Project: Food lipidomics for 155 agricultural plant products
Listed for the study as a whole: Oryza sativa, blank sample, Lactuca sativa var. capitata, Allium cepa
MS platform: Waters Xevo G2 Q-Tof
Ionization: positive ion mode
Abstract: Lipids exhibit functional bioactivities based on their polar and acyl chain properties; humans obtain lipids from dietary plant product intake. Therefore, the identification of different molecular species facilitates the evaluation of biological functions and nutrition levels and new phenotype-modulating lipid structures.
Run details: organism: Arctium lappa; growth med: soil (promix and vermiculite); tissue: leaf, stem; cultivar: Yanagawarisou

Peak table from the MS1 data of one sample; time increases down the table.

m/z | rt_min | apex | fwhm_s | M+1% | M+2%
874.575 | 6.82 | 5.5e2 | 2 | - | -
596.593 | 6.82 | 3.1e2 | 4 | - | -
870.680 | 6.83 | 1.0e3 | 4 | - | -
188.958 | 6.83 | 6.5e2 | 7 | - | -
1009.802 | 6.83 | 6.3e2 | 5 | - | -
494.509 | 6.83 | 4.2e2 | 4 | - | -
207.158 | 6.83 | 3.9e2 | 9 | - | -
573.485 | 6.83 | 3.0e2 | 4 | - | -
757.557 | 6.83 | 3.0e2 | 9 | - | -
690.509 | 6.84 | 1.4e3 | 24 | - | -
782.565 | 6.84 | 1.1e3 | 9 | - | -
553.450 | 6.84 | 7.5e2 | 7 | - | -
872.702 | 6.84 | 6.0e2 | 4 | - | -
713.478 | 6.84 | 4.9e2 | 2 | - | -
584.581 | 6.84 | 4.6e2 | 3 | - | -
595.575 | 6.84 | 4.4e2 | 3 | - | -
171.151 | 6.84 | 3.7e2 | 4 | - | -
183.147 | 6.84 | 3.6e2 | 6 | - | -
856.517 | 6.84 | 3.5e2 | 7 | - | -
1008.836 | 6.84 | 3.4e2 | 3 | - | -
620.577 | 6.84 | 2.8e2 | 7 | - | -
908.252 | 6.85 | 1.3e3 | 6 | - | -
391.287 | 6.85 | 1.2e3 | 9 | - | -
783.568 | 6.85 | 1.1e3 | 4 | 45 | -
714.513 | 6.85 | 1.1e3 | 4 | - | -
547.511 | 6.85 | 1.0e3 | 6 | - | -
190.958 | 6.85 | 7.7e2 | 9 | - | -
1467.002 | 6.85 | 6.8e2 | 4 | 58 | -
700.647 | 6.85 | 5.4e2 | 6 | - | -
786.595 | 6.85 | 5.1e2 | 9 | - | -
858.526 | 6.85 | 4.7e2 | 2 | - | -
580.436 | 6.85 | 4.7e2 | 6 | - | -
701.659 | 6.85 | 4.1e2 | 4 | - | -
892.527 | 6.85 | 4.2e2 | 5 | - | -
597.488 | 6.85 | 2.8e2 | 9 | - | -
1078.846 | 6.86 | 3.7e2 | 7 | 85 | -
510.534 | 6.86 | 3.4e2 | 4 | - | -
712.503 | 6.87 | 7.9e2 | 4 | - | -
784.597 | 6.87 | 7.0e2 | 8 | - | -
761.601 | 6.87 | 4.2e2 | 4 | - | -
715.503 | 6.89 | 8.1e2 | 7 | - | -
485.768 | 6.89 | 6.8e2 | 4 | - | -
147.934 | 6.89 | 6.5e2 | 7 | - | -
723.702 | 6.89 | 6.3e2 | 5 | - | -
923.689 | 6.89 | 5.9e2 | 4 | - | -
909.249 | 6.89 | 5.1e2 | 3 | - | -
118.085 | 6.89 | 3.4e2 | 6 | - | -
170.129 | 6.91 | 9.6e2 | 27 | - | -
589.561 | 6.91 | 6.1e2 | 4 | - | -
425.379 | 6.91 | 5.2e2 | 6 | - | -
511.525 | 6.91 | 4.7e2 | 3 | - | -
785.576 | 6.91 | 3.8e2 | 9 | - | -
722.709 | 6.92 | 1.2e3 | 5 | 34 | -
557.485 | 6.92 | 1.1e3 | 9 | 50 | -
549.520 | 6.92 | 8.4e2 | 5 | - | -
188.959 | 6.92 | 8.4e2 | 4 | - | -
554.442 | 6.92 | 5.5e2 | 5 | - | -
692.522 | 6.92 | 3.0e2 | 5 | - | -
587.557 | 6.92 | 3.0e2 | 7 | - | -
688.493 | 6.93 | 1.3e3 | 3 | 11 | -
493.494 | 6.93 | 1.2e3 | 5 | - | -
759.572 | 6.93 | 1.0e3 | 8 | - | -
922.690 | 6.93 | 8.7e2 | 5 | - | -
468.519 | 6.93 | 8.6e2 | 3 | - | -
902.037 | 6.93 | 8.5e2 | 5 | 56 | -
557.501 | 6.93 | 8.2e2 | 4 | - | -
924.698 | 6.93 | 7.0e2 | 4 | - | -
544.478 | 6.93 | 4.6e2 | 5 | - | -
907.253 | 6.93 | 3.5e2 | 2 | - | -
595.492 | 6.93 | 9.7e2 | 7 | - | -
681.610 | 6.93 | 8.0e2 | 8 | - | -
902.552 | 6.93 | 7.0e2 | 2 | 69 | -
1467.044 | 6.93 | 6.5e2 | 2 | 48 | -
566.548 | 6.93 | 3.8e2 | 7 | - | -
1061.856 | 6.93 | 3.4e2 | 1 | - | -
898.756 | 6.93 | 3.1e2 | 5 | - | -
425.386 | 6.94 | 7.3e2 | 2 | - | -
1466.982 | 6.94 | 6.0e2 | 5 | - | -
767.692 | 6.94 | 3.4e2 | 1 | - | -
199.174 | 6.94 | 3.3e2 | 2 | - | -
588.543 | 6.94 | 3.2e2 | 2 | - | -
1052.851 | 6.94 | 3.0e2 | 3 | - | -
923.706 | 6.94 | 3.0e2 | 2 | - | -
1464.958 | 6.94 | 1.3e3 | 2 | - | -
543.485 | 6.94 | 7.6e2 | 3 | - | -
893.548 | 6.95 | 1.1e3 | 3 | - | -
715.519 | 6.95 | 8.4e2 | 1 | - | -
870.697 | 6.95 | 8.2e2 | 3 | - | -
756.560 | 6.95 | 7.6e2 | 2 | - | -
468.512 | 6.95 | 6.0e2 | 1 | - | -
908.534 | 6.95 | 5.7e2 | 2 | - | -
700.646 | 6.95 | 3.8e2 | 1 | - | -
451.490 | 6.95 | 1.2e3 | 3 | - | -
410.396 | 6.95 | 7.3e2 | 3 | - | -
902.045 | 6.95 | 6.8e2 | 3 | - | -
1448.996 | 6.95 | 5.8e2 | 3 | - | -
783.580 | 6.95 | 5.6e2 | 14 | - | -
149.929 | 6.95 | 5.0e2 | 5 | - | -
568.428 | 6.95 | 3.6e2 | 3 | - | -
598.576 | 6.95 | 3.5e2 | 2 | - | -
510.529 | 6.95 | 1.4e3 | 2 | - | -
695.465 | 6.95 | 5.1e2 | 7 | - | -
587.547 | 6.95 | 4.6e2 | 2 | - | -
720.629 | 6.95 | 4.2e2 | 2 | - | -
864.744 | 6.95 | 4.1e2 | 2 | - | -
713.517 | 6.95 | 3.3e2 | 3 | - | -
393.357 | 6.95 | 2.8e2 | 2 | - | -
1467.018 | 6.96 | 1.0e3 | 4 | - | -
553.442 | 6.96 | 8.5e2 | 9 | - | -
898.728 | 6.96 | 7.8e2 | 7 | 84 | -
780.560 | 6.96 | 7.1e2 | 12 | - | -
548.507 | 6.96 | 5.4e2 | 3 | - | -
785.551 | 6.96 | 5.2e2 | 1 | - | -
614.604 | 6.96 | 4.3e2 | 1 | - | -
129.102 | 6.96 | 4.2e2 | 3 | - | -
896.562 | 6.96 | 3.9e2 | 2 | - | -
589.556 | 6.96 | 3.4e2 | 1 | - | -
785.591 | 6.96 | 2.8e2 | 4 | - | -
690.511 | 6.96 | 1.4e3 | 13 | 41 | 24
507.484 | 6.96 | 5.5e2 | 1 | - | -
846.296 | 6.96 | 3.8e2 | 2 | - | -
549.519 | 6.97 | 8.3e2 | 3 | 51 | -
682.629 | 6.97 | 6.7e2 | 6 | 37 | -
562.525 | 6.97 | 4.9e2 | 3 | - | -
125.106 | 6.97 | 3.1e2 | 3 | - | -
552.428 | 6.97 | 8.6e2 | 2 | - | -
507.475 | 6.97 | 5.3e2 | 7 | - | -
594.593 | 6.97 | 5.2e2 | 3 | - | -
886.716 | 6.97 | 4.7e2 | 3 | - | -
1470.966 | 6.97 | 4.3e2 | 3 | - | -
411.386 | 6.97 | 3.3e2 | 2 | - | -
550.417 | 6.97 | 3.1e2 | 4 | - | -
782.569 | 6.98 | 9.1e2 | 3 | - | -
581.463 | 6.98 | 9.1e2 | 2 | - | -
872.730 | 6.98 | 8.1e2 | 2 | - | -
623.593 | 6.98 | 3.4e2 | 1 | - | -
587.537 | 6.98 | 3.3e2 | 3 | - | -
757.567 | 6.98 | 3.1e2 | 2 | - | -
520.519 | 6.98 | 1.0e3 | 4 | - | -
759.584 | 6.98 | 7.5e2 | 5 | - | -
1463.012 | 6.98 | 5.7e2 | 1 | - | -
846.308 | 6.98 | 4.7e2 | 2 | - | -
848.302 | 6.98 | 4.1e2 | 1 | - | -
1060.876 | 6.98 | 3.1e2 | 2 | - | -
552.444 | 6.98 | 3.0e2 | 2 | - | -
780.556 | 6.99 | 6.6e2 | 4 | - | -
279.161 | 6.99 | 4.9e2 | 1 | - | -
673.478 | 6.99 | 3.3e2 | 7 | - | -
691.494 | 6.99 | 2.8e2 | 2 | - | -
716.524 | 6.99 | 6.9e2 | 3 | - | -
569.435 | 6.99 | 5.2e2 | 2 | - | -
593.554 | 6.99 | 3.7e2 | 2 | - | -
581.476 | 7.00 | 9.2e2 | 2 | - | -
410.387 | 7.00 | 9.0e2 | 2 | - | -
1447.966 | 7.00 | 8.6e2 | 4 | - | -
149.931 | 7.00 | 7.5e2 | 10 | - | -
870.687 | 7.00 | 5.6e2 | 2 | - | -
765.645 | 7.00 | 4.8e2 | 3 | - | -
608.598 | 7.00 | 3.1e2 | 2 | - | -
537.434 | 7.00 | 8.1e2 | 2 | - | -
725.654 | 7.00 | 6.7e2 | 2 | - | -
537.503 | 7.00 | 5.7e2 | 4 | - | -
1449.997 | 7.00 | 5.4e2 | 2 | - | -
553.549 | 7.00 | 3.6e2 | 3 | - | -
425.383 | 7.00 | 3.6e2 | 3 | - | -
873.587 | 7.01 | 1.2e3 | 8 | - | -
188.956 | 7.01 | 8.0e2 | 7 | - | -
553.452 | 7.01 | 5.7e2 | 2 | - | -
580.565 | 7.01 | 5.0e2 | 3 | - | -
581.573 | 7.01 | 3.3e2 | 2 | - | -
599.507 | 7.01 | 3.1e2 | 2 | - | -
713.475 | 7.01 | 3.0e2 | 2 | - | -
895.552 | 7.01 | 5.9e2 | 2 | - | -
887.726 | 7.01 | 3.9e2 | 2 | - | -
1469.945 | 7.01 | 3.7e2 | 2 | - | -
536.522 | 7.02 | 1.2e3 | 4 | - | -
760.587 | 7.02 | 6.1e2 | 1 | - | -
892.540 | 7.02 | 4.2e2 | 3 | - | -
1052.859 | 7.02 | 4.2e2 | 2 | - | -
871.686 | 7.02 | 3.3e2 | 10 | - | -
554.437 | 7.02 | 2.8e2 | 2 | - | -
759.572 | 7.03 | 9.7e2 | 7 | - | -
596.497 | 7.03 | 8.9e2 | 2 | - | -
547.516 | 7.03 | 8.7e2 | 3 | - | -
537.444 | 7.03 | 7.5e2 | 8 | - | -
1462.985 | 7.03 | 6.8e2 | 6 | 97 | -
716.509 | 7.03 | 6.7e2 | 3 | - | -
941.659 | 7.04 | 1.4e3 | 4 | 64 | -
391.287 | 7.04 | 9.8e2 | 7 | 36 | -
893.543 | 7.04 | 8.2e2 | 6 | - | -
715.511 | 7.04 | 6.3e2 | 5 | - | -
511.532 | 7.04 | 6.0e2 | 4 | - | -
872.709 | 7.04 | 5.6e2 | 4 | - | -
898.743 | 7.04 | 4.4e2 | 9 | - | -
895.532 | 7.04 | 3.7e2 | 5 | - | -
695.480 | 7.04 | 3.5e2 | 6 | - | -
783.586 | 7.04 | 3.3e2 | 6 | - | -
764.701 | 7.04 | 2.9e2 | 4 | - | -
690.499 | 7.05 | 1.2e3 | 6 | - | -
634.607 | 7.05 | 9.0e2 | 5 | - | -
784.576 | 7.05 | 7.2e2 | 9 | - | -
769.650 | 7.05 | 5.5e2 | 4 | - | -
747.606 | 7.06 | 9.0e2 | 6 | - | -
688.493 | 7.06 | 5.9e2 | 8 | - | -
149.929 | 7.07 | 7.9e2 | 5 | - | -
392.296 | 7.07 | 6.5e2 | 3 | - | -
783.562 | 7.07 | 5.9e2 | 3 | - | -
1440.990 | 7.07 | 3.6e2 | 5 | - | -
908.535 | 7.07 | 2.8e2 | 8 | - | -
712.496 | 7.08 | 8.6e2 | 10 | - | -
149.020 | 7.08 | 4.9e2 | 10 | - | -
191.178 | 7.08 | 3.5e2 | 5 | - | -
844.682 | 7.08 | 3.5e2 | 4 | - | -
695.447 | 7.08 | 3.3e2 | 4 | - | -
777.610 | 7.08 | 3.2e2 | 6 | - | -
748.610 | 7.09 | 1.3e3 | 3 | - | -
882.698 | 7.09 | 1.3e3 | 6 | 65 | -
889.772 | 7.09 | 8.4e2 | 6 | - | -
782.578 | 7.09 | 8.2e2 | 4 | - | -
714.523 | 7.09 | 7.9e2 | 4 | - | -
409.377 | 7.09 | 4.4e2 | 3 | - | -
884.719 | 7.09 | 3.8e2 | 7 | - | -
455.322 | 7.09 | 3.3e2 | 5 | - | -
331.190 | 7.09 | 3.3e2 | 4 | - | -
817.615 | 7.11 | 1.3e3 | 5 | - | -
929.749 | 7.11 | 8.7e2 | 5 | - | -
893.527 | 7.11 | 7.4e2 | 4 | - | -
671.491 | 7.11 | 4.7e2 | 4 | - | -
818.639 | 7.11 | 3.5e2 | 5 | - | -
523.381 | 7.11 | 3.5e2 | 3 | - | -
766.735 | 7.11 | 3.1e2 | 5 | - | -
547.499 | 7.11 | 2.8e2 | 5 | - | -
780.565 | 7.12 | 9.0e2 | 6 | - | -
942.773 | 7.12 | 4.4e2 | 6 | - | -
149.133 | 7.12 | 4.3e2 | 5 | - | -
203.178 | 7.12 | 4.3e2 | 3 | - | -
251.125 | 7.12 | 3.6e2 | 3 | - | -
869.717 | 7.12 | 3.6e2 | 5 | - | -
909.535 | 7.12 | 2.8e2 | 5 | - | -
1449.980 | 7.13 | 6.1e2 | 9 | 53 | -
603.543 | 7.13 | 3.1e2 | 7 | - | -
868.701 | 7.13 | 3.1e2 | 6 | - | -
1036.834 | 7.14 | 1.4e3 | 5 | - | -
690.519 | 7.14 | 1.0e3 | 5 | - | -
494.509 | 7.14 | 4.6e2 | 8 | - | -
580.453 | 7.14 | 4.0e2 | 9 | - | -
895.564 | 7.14 | 4.0e2 | 7 | - | -
871.709 | 7.14 | 3.2e2 | 7 | - | -
750.634 | 7.15 | 1.4e3 | 6 | - | -
751.635 | 7.15 | 1.2e3 | 4 | - | -
580.480 | 7.15 | 5.4e2 | 5 | - | -
715.528 | 7.15 | 4.3e2 | 7 | - | -
604.578 | 7.15 | 3.3e2 | 7 | - | -
608.597 | 7.15 | 3.3e2 | 16 | - | -
1472.984 | 7.15 | 3.1e2 | 5 | - | -
1471.952 | 7.15 | 3.0e2 | 5 | - | -
782.570 | 7.16 | 9.3e2 | 9 | 40 | -
536.533 | 7.16 | 7.0e2 | 8 | - | -
931.761 | 7.16 | 6.8e2 | 4 | - | -
957.816 | 7.16 | 6.6e2 | 3 | - | -
760.573 | 7.16 | 3.8e2 | 5 | - | -
585.537 | 7.16 | 3.0e2 | 5 | - | -
766.645 | 7.17 | 1.4e3 | 5 | - | -
784.554 | 7.17 | 5.7e2 | 4 | - | -
1462.977 | 7.17 | 4.2e2 | 7 | - | -
338.337 | 7.17 | 3.4e2 | 9 | - | -
507.482 | 7.17 | 3.2e2 | 10 | - | -
1468.001 | 7.18 | 1.4e3 | 9 | - | -
873.580 | 7.18 | 1.0e3 | 14 | - | -
902.040 | 7.18 | 7.3e2 | 4 | - | -
547.514 | 7.18 | 4.7e2 | 4 | 40 | -
1466.002 | 7.20 | 7.3e2 | 4 | - | -
581.459 | 7.20 | 4.7e2 | 7 | - | -
816.655 | 7.20 | 4.1e2 | 5 | - | -
697.469 | 7.20 | 3.9e2 | 7 | - | -
621.600 | 7.21 | 5.4e2 | 8 | - | -
759.584 | 7.21 | 4.4e2 | 2 | - | -
757.631 | 7.21 | 3.7e2 | 5 | - | -
565.543 | 7.22 | 1.0e3 | 18 | - | -
576.574 | 7.22 | 9.4e2 | 5 | - | -
298.271 | 7.22 | 6.6e2 | 5 | - | -
782.559 | 7.22 | 6.4e2 | 7 | 68 | -
780.556 | 7.22 | 5.5e2 | 8 | - | -
552.430 | 7.22 | 4.5e2 | 15 | - | -
901.035 | 7.22 | 4.1e2 | 8 | - | -
589.556 | 7.22 | 3.6e2 | 7 | 57 | -
1470.014 | 7.22 | 3.3e2 | 4 | - | -
183.151 | 7.22 | 3.1e2 | 5 | - | -
698.669 | 7.23 | 7.6e2 | 6 | - | -
171.139 | 7.23 | 3.1e2 | 5 | - | -
890.056 | 7.23 | 3.0e2 | 3 | - | -
759.559 | 7.24 | 9.5e2 | 5 | - | -
699.668 | 7.24 | 5.6e2 | 4 | - | -
167.033 | 7.24 | 4.4e2 | 5 | - | -
623.611 | 7.24 | 3.5e2 | 10 | - | -
156.111 | 7.24 | 3.4e2 | 3 | - | -
812.617 | 7.24 | 3.3e2 | 3 | - | -
545.520 | 7.24 | 3.2e2 | 3 | - | -
149.024 | 7.25 | 8.8e2 | 29 | - | -
712.486 | 7.25 | 8.5e2 | 6 | - | -
551.423 | 7.25 | 5.4e2 | 4 | - | -
537.550 | 7.25 | 3.9e2 | 2 | - | -
391.284 | 7.25 | 1.4e3 | 17 | - | -
651.406 | 7.25 | 1.2e3 | 5 | 36 | 95
188.959 | 7.25 | 7.9e2 | 12 | - | -
547.507 | 7.25 | 4.0e2 | 5 | - | -
553.441 | 7.25 | 3.2e2 | 6 | - | -
864.625 | 7.25 | 2.8e2 | 6 | - | -
1469.011 | 7.26 | 6.9e2 | 5 | - | -
916.551 | 7.26 | 4.7e2 | 3 | - | -
908.546 | 7.26 | 3.2e2 | 7 | - | -
714.511 | 7.27 | 1.3e3 | 9 | - | -
895.551 | 7.27 | 7.5e2 | 3 | 26 | -
1465.023 | 7.27 | 5.3e2 | 3 | - | -
1465.955 | 7.27 | 3.4e2 | 6 | - | -
562.531 | 7.27 | 2.9e2 | 7 | - | -
1449.963 | 7.27 | 2.9e2 | 5 | 57 | -
862.633 | 7.28 | 4.8e2 | 4 | - | -
622.576 | 7.28 | 3.4e2 | 3 | - | -
716.507 | 7.28 | 3.1e2 | 3 | - | -
862.607 | 7.28 | 6.9e2 | 5 | - | -
563.478 | 7.28 | 4.5e2 | 4 | - | -
1066.894 | 7.28 | 4.1e2 | 2 | - | -
870.685 | 7.28 | 3.4e2 | 5 | - | -
1464.004 | 7.28 | 3.0e2 | 3 | - | -
654.417 | 7.29 | 7.1e2 | 2 | - | -
784.585 | 7.29 | 6.7e2 | 4 | - | -
915.539 | 7.29 | 5.9e2 | 4 | 56 | -
167.037 | 7.29 | 5.1e2 | 4 | - | -
985.273 | 7.29 | 4.3e2 | 5 | - | -
1469.958 | 7.29 | 3.7e2 | 4 | - | -
151.121 | 7.29 | 3.5e2 | 3 | - | -
551.420 | 7.30 | 5.0e2 | 3 | - | -
601.513 | 7.30 | 2.8e2 | 2 | - | -
715.516 | 7.31 | 7.2e2 | 6 | - | -
663.617 | 7.31 | 7.1e2 | 3 | - | -
696.457 | 7.31 | 6.2e2 | 2 | - | -
890.548 | 7.31 | 5.9e2 | 8 | - | -
712.505 | 7.31 | 5.2e2 | 5 | - | -
704.633 | 7.31 | 5.0e2 | 3 | - | -
1023.299 | 7.31 | 4.3e2 | 5 | - | -
908.525 | 7.31 | 4.2e2 | 3 | - | -
111.092 | 7.31 | 2.8e2 | 4 | - | -
1467.010 | 7.32 | 1.3e3 | 12 | - | -
749.601 | 7.32 | 3.1e2 | 3 | - | -
982.253 | 7.32 | 9.7e2 | 2 | - | -
747.613 | 7.32 | 7.8e2 | 4 | - | -
890.727 | 7.32 | 7.5e2 | 6 | 80 | -
1003.842 | 7.32 | 5.1e2 | 6 | 54 | -
1079.893 | 7.32 | 3.4e2 | 2 | - | -
889.534 | 7.33 | 4.0e2 | 7 | - | -
786.593 | 7.33 | 3.6e2 | 6 | - | -
507.548 | 7.33 | 3.6e2 | 3 | - | -
897.542 | 7.33 | 3.3e2 | 6 | - | -
751.744 | 7.33 | 3.0e2 | 4 | - | -
1012.857 | 7.33 | 9.0e2 | 3 | - | -
691.506 | 7.33 | 8.0e2 | 3 | - | -
569.496 | 7.33 | 6.1e2 | 1 | - | -
521.521 | 7.33 | 5.6e2 | 4 | - | -
890.055 | 7.33 | 5.3e2 | 4 | - | -
542.481 | 7.33 | 4.5e2 | 6 | - | -
139.123 | 7.33 | 3.5e2 | 10 | - | -
543.495 | 7.33 | 3.2e2 | 4 | - | -
547.517 | 7.34 | 4.4e2 | 4 | - | -
890.568 | 7.34 | 3.8e2 | 2 | - | -
464.518 | 7.34 | 3.6e2 | 2 | - | -
716.512 | 7.34 | 3.4e2 | 4 | - | -
1039.890 | 7.34 | 8.0e2 | 6 | 51 | -
652.405 | 7.34 | 5.0e2 | 5 | - | -
170.137 | 7.34 | 4.9e2 | 2 | - | -
622.580 | 7.34 | 3.3e2 | 5 | - | -
751.717 | 7.34 | 3.0e2 | 6 | - | -
465.501 | 7.35 | 1.1e3 | 6 | - | -
1462.976 | 7.35 | 4.2e2 | 2 | - | -
129.105 | 7.35 | 3.4e2 | 6 | - | -
535.506 | 7.36 | 7.9e2 | 11 | - | -
465.508 | 7.36 | 7.1e2 | 5 | - | -
521.540 | 7.36 | 4.3e2 | 3 | - | -
614.587 | 7.36 | 3.6e2 | 4 | - | -
651.401 | 7.37 | 1.1e3 | 4 | - | -
1465.998 | 7.37 | 6.3e2 | 3 | - | -
1012.834 | 7.37 | 5.3e2 | 3 | - | -
536.504 | 7.37 | 5.1e2 | 8 | - | -
1470.034 | 7.37 | 4.1e2 | 4 | - | -
551.433 | 7.37 | 2.9e2 | 3 | - | -
665.626 | 7.38 | 1.3e3 | 5 | 38 | -
533.525 | 7.38 | 8.9e2 | 5 | - | -
338.342 | 7.38 | 3.2e2 | 7 | - | -
1038.883 | 7.39 | 1.2e3 | 10 | - | -
589.558 | 7.39 | 5.5e2 | 7 | - | -
279.158 | 7.39 | 4.8e2 | 8 | - | -
907.523 | 7.39 | 4.4e2 | 3 | - | -
533.548 | 7.39 | 3.6e2 | 5 | - | -
171.151 | 7.39 | 3.2e2 | 15 | - | -
792.559 | 7.39 | 3.0e2 | 9 | - | -
713.497 | 7.40 | 5.1e2 | 12 | - | -
894.553 | 7.40 | 4.7e2 | 3 | - | -
536.540 | 7.40 | 4.3e2 | 9 | - | -
784.590 | 7.41 | 5.1e2 | 7 | - | -
581.582 | 7.41 | 5.0e2 | 3 | - | -
